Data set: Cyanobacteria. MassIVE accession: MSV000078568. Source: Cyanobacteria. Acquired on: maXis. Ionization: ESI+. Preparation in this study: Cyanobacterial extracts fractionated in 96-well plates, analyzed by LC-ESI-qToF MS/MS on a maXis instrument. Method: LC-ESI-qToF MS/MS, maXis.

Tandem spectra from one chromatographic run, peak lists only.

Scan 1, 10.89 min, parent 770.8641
49.040:0.098, 69.037:0.081, 158.964:0.271, 158.993:0.064, 225.892:0.061, 226.952:1.000, 227.179:0.098, 227.953:0.061, 228.964:0.067, 252.968:0.073, 285.081:0.081, 301.169:0.064, 319.176:0.064, 359.137:0.061, 362.925:0.190, 362.982:0.065, 417.014:0.062, 430.913:0.207, 498.900:0.550, 502.257:0.064, 503.028:0.076, 566.890:0.307, 567.892:0.095, 584.854:0.070, 591.276:0.064, 634.877:0.122, 655.170:0.062, 673.772:0.075, 696.768:0.062, 702.866:0.067, 727.496:0.083, 728.476:0.067, 767.640:0.076, 767.732:0.100, 768.730:0.100, 768.826:0.067

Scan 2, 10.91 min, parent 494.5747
45.057:0.185, 78.039:0.140, 158.960:0.151, 182.897:0.155, 226.951:1.000, 235.096:0.151, 241.178:0.233, 242.287:0.159, 243.253:0.148, 250.116:0.159, 270.275:0.140, 271.323:0.148, 278.990:0.140, 294.933:0.137, 301.173:0.148, 318.004:0.133, 338.338:0.148, 362.925:0.557, 372.176:0.144, 373.216:0.170, 421.811:0.159, 426.261:0.140, 426.943:0.144, 430.913:0.162, 436.464:0.159, 437.225:0.162, 438.249:0.133, 446.821:0.133, 455.307:0.480, 469.124:0.144, 471.804:0.144, 491.327:0.192, 492.515:0.332

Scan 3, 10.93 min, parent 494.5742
90.978:0.221, 158.964:0.642, 176.131:0.200, 178.984:0.226, 183.182:0.242, 190.872:0.258, 226.951:1.000, 242.285:0.211, 243.275:0.200, 244.288:0.195, 255.936:0.258, 270.321:0.337, 271.317:0.421, 272.330:0.232, 288.923:0.211, 294.942:0.216, 310.831:0.237, 312.834:0.211, 323.184:0.200, 326.390:0.205, 355.877:0.211, 362.922:0.216, 402.021:0.232, 411.435:0.242, 423.763:0.184, 447.895:0.184, 450.395:0.258, 455.304:0.390, 457.032:0.184, 457.339:0.200, 458.676:0.216, 480.387:0.189, 492.522:0.242

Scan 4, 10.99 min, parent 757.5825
142.939:0.083, 158.969:0.138, 175.140:0.079, 211.166:0.079, 216.924:0.083, 220.092:0.068, 224.128:0.071, 226.951:0.214, 262.146:0.108, 276.208:0.065, 290.893:0.070, 386.233:0.065, 387.270:0.105, 404.279:0.117, 447.297:0.076, 465.209:0.065, 471.260:0.067, 483.345:0.079, 488.775:0.071, 489.066:0.081, 501.281:0.078, 501.327:1.000, 502.335:0.206, 503.335:0.133, 522.384:0.065, 534.054:0.071, 546.370:0.168, 547.318:0.070, 547.379:0.073, 625.790:0.071, 712.383:0.089, 712.450:0.105, 713.392:0.135, 728.515:0.078, 755.518:0.089, 755.577:0.071

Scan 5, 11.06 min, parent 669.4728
158.961:0.055, 173.150:0.022, 214.150:0.025, 216.911:0.023, 226.951:0.122, 227.220:0.023, 228.953:0.025, 238.904:0.024, 243.935:0.031, 264.954:0.024, 272.196:0.026, 279.197:0.022, 283.263:0.049, 294.936:0.046, 309.270:0.026, 320.865:0.024, 330.253:0.023, 362.921:0.082, 430.918:0.038, 444.865:0.028, 498.893:0.031, 599.358:0.030, 607.550:0.035, 621.896:0.023, 622.675:0.028, 634.774:0.032, 634.879:0.023, 635.912:0.038, 647.789:0.029, 665.450:0.025, 666.999:0.026, 667.398:0.029, 667.498:0.051, 669.464:1.000

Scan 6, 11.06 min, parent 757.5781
216.921:0.056, 226.949:0.048, 294.133:0.038, 362.929:0.076, 404.272:0.060, 405.279:0.090, 473.344:0.033, 501.329:1.000, 502.330:0.373, 503.329:0.052, 543.955:0.030, 546.374:0.073, 620.071:0.039, 712.379:0.073, 714.380:0.039, 757.576:0.304

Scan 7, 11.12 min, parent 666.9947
50.914:0.184, 158.966:0.801, 159.965:0.199, 173.157:0.199, 175.131:0.223, 192.182:0.223, 222.151:0.199, 226.952:1.000, 231.194:0.209, 247.088:0.194, 253.105:0.248, 283.260:0.388, 311.304:0.490, 327.222:0.204, 330.758:0.306, 362.927:0.806, 371.309:0.219, 393.312:0.277, 420.880:0.233, 428.907:0.199, 430.913:0.325, 441.212:0.189, 498.903:0.447, 543.356:0.194, 573.160:0.194, 604.512:0.199, 618.728:0.194, 632.319:0.277, 636.383:0.189, 659.769:0.189, 663.306:0.204, 664.435:0.238, 664.472:0.248, 665.460:0.306, 666.998:0.291

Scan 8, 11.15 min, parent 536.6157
102.916:0.071, 159.824:0.091, 166.092:0.105, 225.189:0.066, 226.879:0.066, 230.925:0.064, 255.290:0.083, 256.295:0.061, 265.975:0.110, 268.850:0.073, 271.165:0.066, 282.316:0.076, 284.327:0.139, 285.333:0.091, 285.827:0.079, 308.831:0.059, 332.217:0.061, 336.928:0.093, 371.174:0.083, 439.316:0.079, 454.505:0.078, 467.088:0.064, 467.191:0.069, 482.531:0.062, 487.816:0.062, 489.814:0.059, 492.550:0.103, 495.312:0.066, 497.413:0.059, 499.132:0.081, 518.575:0.066, 530.817:0.068, 533.333:0.062, 533.543:0.061, 534.543:0.066, 536.613:1.000

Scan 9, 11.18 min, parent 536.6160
95.043:0.075, 146.117:0.075, 158.962:0.198, 177.109:0.082, 183.136:0.078, 221.004:0.082, 226.978:0.097, 268.312:0.067, 270.320:0.082, 282.319:0.098, 285.306:0.084, 287.798:0.097, 312.309:0.073, 336.810:0.095, 370.810:0.082, 379.791:0.069, 381.799:0.071, 383.122:0.080, 447.499:0.089, 452.213:0.082, 472.920:0.075, 475.255:0.069, 478.536:0.104, 489.805:0.097, 492.557:0.128, 493.546:0.087, 494.551:0.073, 520.552:0.073, 532.855:0.097, 533.325:0.073, 534.344:0.069, 534.514:0.075, 534.562:0.097, 534.601:0.158, 534.859:0.086, 536.611:1.000

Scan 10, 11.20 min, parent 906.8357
111.120:0.117, 158.965:0.131, 184.893:0.065, 226.950:1.000, 227.955:0.065, 268.961:0.070, 273.180:0.068, 294.936:0.124, 312.302:0.085, 319.218:0.078, 323.173:0.107, 330.913:0.081, 352.912:0.068, 362.927:0.346, 373.282:0.066, 422.878:0.070, 430.914:0.270, 432.921:0.065, 498.902:0.071, 537.218:0.107, 566.887:0.117, 603.533:0.073, 631.249:0.168, 634.877:0.256, 635.881:0.065, 699.583:0.076, 702.859:0.205, 703.881:0.097, 708.585:0.070, 737.799:0.075, 770.854:0.204, 818.607:0.068, 838.815:0.070, 838.861:0.093, 861.481:0.085, 904.672:0.065

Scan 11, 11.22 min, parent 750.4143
189.135:0.074, 226.952:0.128, 255.824:0.064, 326.875:0.080, 334.830:0.067, 341.191:0.064, 364.944:0.077, 385.200:0.064, 388.857:0.070, 441.291:0.062, 453.220:0.062, 495.577:0.066, 498.887:0.070, 524.835:0.067, 544.928:0.062, 576.455:0.080, 580.931:0.102, 613.576:0.088, 616.996:0.070, 633.004:0.064, 637.522:0.069, 655.319:0.064, 656.303:0.064, 669.458:0.104, 693.348:0.115, 707.298:0.070, 709.381:1.000, 710.381:0.477, 711.380:0.293, 711.501:0.070, 712.381:0.245, 746.846:0.190, 747.856:0.227, 748.632:0.064, 748.749:0.104, 748.861:0.160

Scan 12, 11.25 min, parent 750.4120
158.963:0.084, 200.958:0.054, 205.080:0.067, 220.980:0.080, 226.952:0.327, 277.173:0.063, 294.938:0.054, 298.264:0.059, 320.852:0.053, 336.934:0.067, 339.209:0.053, 362.923:0.075, 363.892:0.065, 430.916:0.138, 441.324:0.063, 452.534:0.053, 453.211:0.053, 480.539:0.056, 497.315:0.068, 582.787:0.053, 584.604:0.054, 647.528:0.056, 655.303:0.053, 656.832:0.054, 693.347:0.062, 706.512:0.068, 707.490:0.059, 709.378:1.000, 710.383:0.557, 711.382:0.430, 712.388:0.109, 713.392:0.074, 713.465:0.053, 714.502:0.077, 746.836:0.149, 747.861:0.099

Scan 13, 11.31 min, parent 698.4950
90.978:0.098, 119.087:0.087, 158.968:0.303, 160.143:0.096, 226.951:1.000, 286.960:0.091, 294.937:0.198, 301.205:0.082, 345.255:0.089, 362.924:0.292, 378.902:0.102, 430.911:0.430, 446.003:0.147, 498.605:0.082, 498.898:0.441, 509.819:0.136, 519.034:0.091, 531.465:0.094, 566.889:0.332, 566.961:0.098, 583.813:0.080, 601.542:0.094, 634.857:0.100, 634.898:0.091, 664.435:0.100, 665.896:0.089, 665.932:0.091, 669.470:0.096, 685.473:0.147, 694.934:0.080, 695.107:0.082, 695.526:0.087, 695.926:0.082, 696.458:0.087, 696.504:0.118, 696.647:0.120

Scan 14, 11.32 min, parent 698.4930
158.964:0.270, 211.118:0.109, 216.922:0.088, 226.951:0.876, 227.960:0.088, 255.937:0.075, 292.967:0.086, 294.935:0.163, 311.291:0.169, 362.926:0.301, 374.884:0.113, 422.785:0.080, 429.068:0.102, 430.913:0.697, 450.316:0.073, 462.841:0.075, 471.291:0.075, 498.894:0.180, 566.886:0.360, 567.886:0.077, 611.921:0.102, 629.819:0.092, 632.573:0.098, 633.149:0.077, 633.585:0.075, 634.876:0.216, 640.435:0.090, 646.496:0.088, 654.271:0.098, 669.441:0.109, 669.953:0.088, 694.451:0.080, 695.982:0.096, 696.029:0.084, 696.485:0.132, 698.483:1.000

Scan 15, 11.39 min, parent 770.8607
90.979:0.060, 115.895:0.074, 158.964:0.096, 162.996:0.055, 200.953:0.064, 226.952:1.000, 228.963:0.059, 230.927:0.059, 278.161:0.079, 294.127:0.055, 312.256:0.059, 351.365:0.060, 362.927:0.270, 430.915:0.259, 431.944:0.055, 432.908:0.056, 461.333:0.053, 464.523:0.060, 498.902:0.274, 500.964:0.053, 501.335:0.108, 543.910:0.059, 566.886:0.266, 587.489:0.055, 609.761:0.055, 634.879:0.096, 653.134:0.059, 657.571:0.055, 699.671:0.053, 702.865:0.064, 727.475:0.201, 768.573:0.068, 768.614:0.081, 768.742:0.144, 768.799:0.082, 768.904:0.067

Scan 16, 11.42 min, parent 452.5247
178.989:0.049, 208.945:0.057, 226.951:0.092, 228.266:0.065, 240.144:0.070, 247.964:0.068, 277.134:0.060, 301.203:0.052, 315.192:0.057, 318.980:0.064, 352.810:0.047, 371.168:0.054, 376.719:0.059, 384.198:0.063, 385.176:0.043, 414.293:0.056, 449.214:0.054, 450.247:0.056, 450.492:0.042, 450.738:0.061, 452.519:1.000

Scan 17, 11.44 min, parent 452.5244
141.131:0.469, 158.962:0.605, 180.985:0.445, 187.039:0.445, 226.951:0.494, 228.242:0.580, 228.275:0.506, 242.290:0.555, 261.031:1.000, 281.240:0.506, 283.253:0.580, 312.929:0.494, 316.876:0.469, 317.897:0.457, 324.333:0.543, 371.155:0.840, 381.313:0.481, 385.202:0.519, 409.467:0.555, 412.986:0.432, 413.224:0.457, 414.208:0.469, 449.504:0.469, 450.365:0.432

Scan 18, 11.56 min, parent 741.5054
158.964:0.195, 187.933:0.064, 200.865:0.079, 200.952:0.123, 226.953:0.338, 228.952:0.089, 262.174:0.069, 268.964:0.066, 269.968:0.079, 270.978:0.093, 273.197:0.086, 275.121:0.074, 308.146:0.064, 320.863:0.069, 322.858:0.069, 364.929:0.071, 368.308:0.064, 371.163:0.066, 377.259:0.067, 377.395:0.062, 472.993:0.076, 485.346:0.111, 488.327:0.062, 543.421:0.062, 588.566:0.061, 608.889:0.081, 609.784:0.071, 650.854:0.062, 659.431:0.061, 695.563:0.067, 702.428:0.062, 737.586:0.069, 738.031:0.091, 738.466:0.061, 738.572:0.066, 741.498:1.000

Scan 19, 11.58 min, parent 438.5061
158.970:0.055, 173.025:0.067, 214.250:0.072, 240.196:0.069, 253.117:0.059, 253.899:0.055, 270.323:0.075, 301.172:0.058, 305.177:0.055, 320.859:0.059, 347.349:0.058, 358.149:0.064, 358.236:0.055, 369.256:0.061, 371.164:0.238, 372.162:0.120, 373.235:0.061, 406.228:0.069, 407.215:0.072, 430.923:0.066, 435.296:0.076, 436.305:0.055, 436.368:0.056, 438.503:1.000

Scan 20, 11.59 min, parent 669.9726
90.981:0.076, 158.968:0.128, 167.073:0.124, 214.157:0.095, 226.953:1.000, 228.951:0.082, 242.195:0.084, 249.147:0.099, 269.137:0.084, 275.120:0.084, 294.947:0.082, 353.895:0.080, 362.928:0.478, 397.076:0.080, 401.936:0.093, 407.283:0.105, 408.248:0.084, 417.718:0.080, 430.915:0.116, 431.254:0.101, 450.361:0.103, 481.504:0.088, 484.578:0.080, 498.905:0.206, 532.882:0.086, 566.884:0.086, 598.820:0.103, 603.464:0.145, 605.974:0.105, 634.879:0.133, 639.377:0.084, 640.932:0.082, 666.737:0.088, 666.989:0.080, 667.507:0.088, 669.965:0.310

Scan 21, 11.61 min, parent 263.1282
148.103:0.059, 179.868:0.062, 190.981:0.045, 197.970:0.055, 220.120:0.046, 242.870:0.062, 249.118:0.048, 252.872:0.045, 261.131:1.000, 263.127:0.675

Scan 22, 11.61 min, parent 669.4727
158.965:0.314, 176.979:0.103, 223.972:0.087, 226.920:0.085, 226.949:1.000, 257.967:0.115, 265.961:0.087, 283.263:0.089, 294.943:0.081, 295.125:0.073, 311.300:0.180, 352.847:0.097, 362.932:0.168, 364.943:0.093, 373.277:0.099, 382.163:0.089, 389.268:0.091, 416.268:0.073, 430.915:0.178, 431.918:0.085, 432.920:0.105, 432.970:0.091, 474.885:0.075, 488.418:0.097, 498.902:0.099, 499.897:0.101, 537.954:0.109, 566.891:0.081, 570.930:0.089, 605.170:0.087, 637.400:0.081, 667.406:0.152, 667.508:0.099, 667.554:0.154, 667.599:0.081, 669.472:0.330

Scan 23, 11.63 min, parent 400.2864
144.082:0.064, 229.032:0.108, 233.286:0.064, 240.291:0.079, 265.960:0.061, 331.118:0.069, 335.080:0.062, 357.149:0.072, 366.424:0.077, 376.451:0.057, 397.298:0.079, 398.286:0.043, 400.281:1.000

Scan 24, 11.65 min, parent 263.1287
132.986:0.049, 147.970:0.049, 149.061:0.047, 180.996:0.065, 203.774:0.048, 227.065:0.053, 228.245:0.062, 229.848:0.054, 252.877:0.066, 261.017:0.053, 261.133:0.694, 263.127:1.000

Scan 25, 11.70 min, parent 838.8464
138.124:0.048, 158.966:0.132, 226.951:1.000, 231.100:0.050, 239.127:0.049, 256.203:0.042, 294.939:0.045, 305.174:0.050, 306.214:0.046, 362.925:0.191, 372.901:0.054, 430.913:0.244, 435.097:0.051, 498.907:0.109, 540.774:0.057, 566.532:0.051, 566.893:0.205, 567.894:0.092, 568.900:0.057, 569.012:0.046, 584.485:0.053, 586.439:0.042, 589.469:0.043, 593.185:0.042, 599.502:0.048, 607.411:0.062, 634.876:0.106, 702.859:0.234, 703.864:0.063, 705.886:0.048, 709.665:0.042, 765.499:0.042, 770.845:0.107, 771.495:0.052, 796.937:0.044, 838.843:0.043

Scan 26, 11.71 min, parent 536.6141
158.963:0.099, 165.091:0.086, 226.955:0.097, 230.925:0.119, 256.258:0.093, 264.279:0.084, 264.978:0.106, 270.310:0.079, 284.293:0.143, 284.324:0.097, 285.299:0.090, 285.339:0.081, 336.952:0.081, 343.127:0.112, 344.378:0.101, 354.382:0.106, 373.247:0.077, 398.350:0.077, 399.169:0.081, 432.238:0.090, 438.095:0.081, 447.217:0.086, 479.550:0.108, 489.809:0.081, 492.554:0.154, 494.538:0.236, 496.313:0.086, 520.348:0.115, 520.584:0.081, 520.639:0.086, 532.863:0.106, 533.368:0.095, 533.828:0.086, 534.339:0.110, 534.559:0.218, 536.609:1.000

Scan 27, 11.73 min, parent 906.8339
77.074:0.083, 139.973:0.092, 158.962:0.107, 226.951:1.000, 226.997:0.075, 228.960:0.075, 257.105:0.081, 265.198:0.081, 291.969:0.079, 293.150:0.088, 294.942:0.079, 298.908:0.083, 328.233:0.094, 362.928:0.390, 363.926:0.101, 430.911:0.347, 431.934:0.092, 462.314:0.098, 480.396:0.077, 498.903:0.105, 554.342:0.098, 555.392:0.077, 564.233:0.101, 566.891:0.128, 596.306:0.083, 634.880:0.219, 641.291:0.081, 662.306:0.083, 686.451:0.098, 702.862:0.411, 706.875:0.077, 770.850:0.315, 773.431:0.081, 903.563:0.197, 904.568:0.101, 904.705:0.083

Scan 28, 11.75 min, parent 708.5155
158.963:0.215, 159.965:0.076, 226.948:0.150, 331.852:0.088, 371.160:0.146, 381.279:0.079, 383.144:0.064, 408.889:0.093, 439.207:0.130, 440.208:0.225, 441.214:0.076, 495.265:1.000, 495.588:0.068, 495.663:0.067, 496.273:0.240, 498.280:0.064, 498.895:0.070, 539.449:0.064, 551.327:0.535, 552.334:0.284, 553.335:0.113, 607.386:0.271, 608.392:0.136, 628.359:0.082, 663.453:0.896, 664.456:0.323, 664.784:0.070, 665.459:0.167, 704.686:0.088, 704.810:0.090, 705.476:0.096, 705.526:0.082, 705.806:0.112, 706.519:0.068, 706.883:0.070, 708.513:0.645

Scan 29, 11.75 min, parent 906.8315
111.145:0.082, 158.964:0.266, 170.050:0.072, 226.952:1.000, 247.114:0.086, 249.151:0.077, 262.098:0.098, 271.012:0.089, 283.257:0.121, 294.941:0.077, 320.304:0.084, 320.869:0.089, 338.163:0.082, 362.927:0.327, 401.954:0.098, 406.920:0.070, 430.909:0.350, 437.156:0.072, 472.913:0.074, 498.903:0.105, 508.158:0.077, 566.890:0.086, 577.274:0.086, 584.439:0.074, 589.293:0.091, 599.456:0.077, 606.287:0.077, 634.880:0.452, 640.019:0.077, 673.172:0.091, 702.866:0.214, 703.863:0.095, 770.849:0.270, 804.829:0.072, 838.865:0.126, 904.568:0.072

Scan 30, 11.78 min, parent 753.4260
130.993:0.052, 158.965:0.057, 179.000:0.054, 209.239:0.051, 226.950:0.067, 311.931:0.058, 346.891:0.053, 413.214:0.052, 430.910:0.050, 431.388:0.052, 447.915:0.048, 465.217:0.051, 501.332:0.093, 516.880:0.057, 530.962:0.059, 583.795:0.067, 683.299:0.060, 685.436:1.000, 686.444:0.421, 687.443:0.130, 688.221:0.070, 688.445:0.072, 694.538:0.052, 695.358:0.060, 703.447:0.067, 709.382:0.376, 710.379:0.193, 710.804:0.068, 711.382:0.304, 712.392:0.152, 749.605:0.052, 750.501:0.057, 750.558:0.072, 751.480:0.068, 751.532:0.065, 753.421:0.057

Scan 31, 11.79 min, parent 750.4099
158.965:0.050, 216.924:0.049, 226.950:0.082, 242.950:0.053, 270.279:0.047, 320.864:0.062, 412.115:0.049, 417.256:0.052, 430.907:0.063, 456.835:0.052, 494.451:0.049, 495.540:0.050, 566.884:0.045, 579.294:0.050, 604.940:0.045, 614.856:0.046, 685.436:1.000, 685.516:0.055, 686.438:0.268, 687.445:0.081, 694.357:0.070, 703.460:0.072, 708.393:0.045, 709.383:0.345, 710.382:0.229, 711.374:0.186, 712.381:0.134, 721.528:0.059, 744.650:0.046, 746.848:0.125, 747.411:0.046, 747.591:0.046, 748.097:0.049, 748.581:0.045, 748.766:0.050, 748.840:0.051

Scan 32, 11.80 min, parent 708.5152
362.929:0.026, 383.152:0.027, 384.145:0.038, 430.917:0.031, 439.201:0.201, 440.209:0.088, 472.900:0.027, 495.268:0.718, 496.270:0.360, 497.275:0.093, 551.330:0.411, 552.335:0.151, 553.340:0.029, 607.392:0.218, 608.395:0.119, 609.396:0.026, 663.455:0.787, 664.458:0.388, 665.458:0.128, 704.632:0.026, 705.486:0.030, 706.719:0.062, 708.512:1.000

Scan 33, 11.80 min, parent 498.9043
135.004:0.052, 158.965:0.254, 159.968:0.079, 163.150:0.055, 184.892:0.052, 199.247:0.062, 226.953:1.000, 227.956:0.104, 228.959:0.059, 239.119:0.058, 254.287:0.053, 270.331:0.062, 285.176:0.067, 294.941:0.141, 320.863:0.058, 331.179:0.091, 362.926:0.256, 363.932:0.055, 374.280:0.059, 427.262:0.064, 466.320:0.053, 495.567:0.290, 495.855:0.061, 496.276:0.065, 496.331:0.067, 496.561:0.140, 496.837:0.064

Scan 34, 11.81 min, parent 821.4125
57.031:0.063, 139.125:0.088, 156.143:0.056, 157.174:0.070, 158.095:0.057, 158.156:0.057, 161.110:0.251, 162.127:0.066, 163.108:0.073, 164.155:0.085, 226.951:0.129, 277.132:0.057, 294.956:0.092, 297.229:0.062, 301.187:0.072, 314.982:0.056, 326.999:0.060, 344.273:0.060, 362.925:0.085, 366.895:0.078, 401.935:0.057, 430.910:0.105, 447.909:0.065, 456.852:0.057, 488.324:0.088, 488.831:0.075, 492.806:0.086, 509.012:0.059, 515.899:0.062, 531.558:0.059, 683.054:0.062, 685.437:1.000, 686.437:0.514, 687.443:0.194, 757.027:0.069, 817.612:0.080

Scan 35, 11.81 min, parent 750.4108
158.966:0.047, 218.919:0.036, 226.951:0.094, 227.009:0.032, 243.943:0.031, 265.958:0.032, 271.077:0.034, 294.092:0.039, 344.819:0.035, 362.930:0.048, 411.124:0.045, 447.899:0.038, 458.303:0.036, 474.980:0.034, 476.946:0.038, 500.923:0.035, 569.442:0.038, 618.953:0.034, 634.865:0.035, 654.324:0.038, 665.467:0.042, 685.436:1.000, 686.438:0.382, 687.315:0.035, 687.442:0.070, 688.437:0.038, 702.932:0.032, 709.382:0.238, 710.386:0.137, 711.387:0.054, 712.377:0.065, 713.400:0.046, 746.842:0.053, 747.569:0.034, 747.850:0.054, 747.923:0.039

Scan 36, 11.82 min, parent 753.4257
158.965:0.031, 226.953:0.095, 273.179:0.031, 362.944:0.050, 498.900:0.044, 501.331:0.036, 536.721:0.031, 610.397:0.036, 671.087:0.038, 675.284:0.037, 677.111:0.030, 684.556:0.045, 685.433:1.000, 686.440:0.364, 687.441:0.187, 688.442:0.093, 688.528:0.033, 690.917:0.039, 691.408:0.033, 704.450:0.033, 709.380:0.207, 710.381:0.202, 711.376:0.104, 712.391:0.107, 719.870:0.035, 750.405:0.030, 751.489:0.042, 753.431:0.095

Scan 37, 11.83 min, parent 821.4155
146.088:0.063, 155.090:0.077, 157.079:0.071, 161.109:0.123, 162.110:0.088, 163.120:0.074, 164.144:0.063, 168.830:0.071, 216.921:0.110, 226.951:0.198, 294.931:0.072, 300.238:0.082, 352.897:0.077, 362.928:0.110, 364.291:0.088, 381.294:0.066, 400.893:0.066, 420.876:0.063, 430.909:0.110, 457.182:0.068, 479.120:0.091, 488.327:0.072, 489.828:0.063, 491.401:0.063, 511.212:0.082, 533.048:0.063, 554.971:0.083, 620.155:0.066, 673.878:0.076, 678.898:0.071, 685.433:1.000, 686.439:0.492, 687.450:0.145, 688.447:0.091, 819.540:0.072, 819.626:0.068

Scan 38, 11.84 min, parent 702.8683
100.118:0.065, 142.938:0.053, 146.117:0.043, 158.964:0.200, 159.970:0.041, 226.951:0.558, 253.944:0.046, 294.939:0.109, 301.203:0.047, 340.174:0.053, 362.929:0.332, 363.936:0.055, 430.914:1.000, 431.917:0.128, 495.262:0.192, 498.902:0.368, 540.391:0.046, 543.439:0.044, 551.326:0.104, 566.887:0.129, 567.885:0.063, 570.537:0.042, 581.526:0.043, 599.502:0.047, 607.374:0.045, 612.625:0.049, 634.875:0.062, 643.569:0.042, 663.451:0.213, 687.494:0.043, 695.516:0.055, 698.662:0.040, 698.981:0.070, 699.482:0.068, 699.989:0.073, 700.478:0.081

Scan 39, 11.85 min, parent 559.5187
90.975:0.079, 160.098:0.083, 226.956:0.066, 279.196:0.068, 288.974:0.072, 294.941:0.073, 352.898:0.048, 353.099:0.084, 354.885:0.070, 362.927:0.051, 363.202:0.086, 411.124:0.090, 420.890:0.108, 430.907:0.110, 434.902:0.088, 446.965:0.072, 478.301:0.094, 488.881:0.066, 493.107:0.046, 516.518:0.062, 517.512:0.075, 529.319:0.095, 555.936:0.064, 557.439:0.057, 557.499:0.066, 559.520:1.000

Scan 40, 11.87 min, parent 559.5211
158.965:0.064, 180.964:0.060, 216.921:0.048, 218.957:0.040, 226.950:0.071, 230.926:0.039, 243.943:0.047, 279.198:0.113, 284.907:0.054, 293.143:0.051, 352.907:0.045, 357.133:0.045, 358.945:0.051, 362.933:0.039, 366.894:0.041, 422.957:0.043, 490.969:0.053, 500.379:0.040, 502.357:0.041, 516.515:0.032, 523.217:0.043, 527.829:0.068, 554.667:0.031, 556.336:0.041, 556.474:0.046, 557.480:0.110, 557.590:0.033, 559.516:1.000
